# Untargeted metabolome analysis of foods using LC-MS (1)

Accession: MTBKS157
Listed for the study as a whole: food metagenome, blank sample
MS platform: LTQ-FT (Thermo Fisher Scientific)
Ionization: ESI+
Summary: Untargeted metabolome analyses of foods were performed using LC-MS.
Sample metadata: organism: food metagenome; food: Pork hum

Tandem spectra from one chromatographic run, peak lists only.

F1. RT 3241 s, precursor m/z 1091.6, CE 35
strong (>30%): 631.4 921.3 954.5 974.2 1004.0 1011.7 1030.1 1054.5
medium (5-30%): 612.5 892.1 911.7 1063.5 1073.9 1091.2

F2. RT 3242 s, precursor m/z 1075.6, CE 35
strong (>30%): 820.8
medium (5-30%): 403.3 596.5 977.4 1037.6 1053.4

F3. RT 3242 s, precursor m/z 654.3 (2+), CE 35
strong (>30%): 451.3 512.6 612.5 636.2 719.0 815.0
medium (5-30%): 232.1 566.6 637.6 662.6 765.0 818.4 1121.4 1184.4 1203.3

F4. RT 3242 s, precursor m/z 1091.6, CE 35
strong (>30%): 783.9 961.8 1032.2 1042.9 1074.1
medium (5-30%): 312.4 471.1 482.8 930.6 946.9
weak (<5%): 539.1

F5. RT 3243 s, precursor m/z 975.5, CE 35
strong (>30%): 439.4 457.4 474.8 579.2 615.2 633.0 675.2 685.1 792.3 813.6 885.5 942.3 957.8 958.6
medium (5-30%): 732.7 920.6 929.2 931.6

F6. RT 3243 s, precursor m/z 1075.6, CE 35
strong (>30%): 552.7 671.5 683.1 730.4 946.4
medium (5-30%): 399.4

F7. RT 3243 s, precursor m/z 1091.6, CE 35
strong (>30%): 887.8 919.2 928.4 979.2 1055.6
medium (5-30%): 687.7 1039.5

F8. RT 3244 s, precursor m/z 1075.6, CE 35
strong (>30%): 350.6 1009.7 1023.4 1024.6
medium (5-30%): 524.1 743.6 939.6 1010.6 1022.7

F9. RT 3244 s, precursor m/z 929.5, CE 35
strong (>30%): 757.6 915.5
medium (5-30%): 300.2 447.3 505.1 564.4 572.3 594.5 688.3 732.1 750.3 811.3 827.4 885.5
weak (<5%): 536.8 872.6

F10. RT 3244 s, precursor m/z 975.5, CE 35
strong (>30%): 274.0 282.2 337.5 591.2 811.4 829.2 905.1 915.5 957.7 958.4
medium (5-30%): 457.1 500.2 723.5 774.8 913.0

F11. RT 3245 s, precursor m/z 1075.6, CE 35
strong (>30%): 493.9 998.8
medium (5-30%): 761.3 890.2 893.3 953.8 971.0 978.6 1038.9 1040.6 1055.2
weak (<5%): 489.6

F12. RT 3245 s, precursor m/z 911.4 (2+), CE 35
strong (>30%): 731.4 800.3 973.6 1091.5 1316.7
medium (5-30%): 569.5 575.5 674.3 849.4 859.8 860.5 962.7 995.1 997.2 999.7 1092.5 1148.5 1788.0
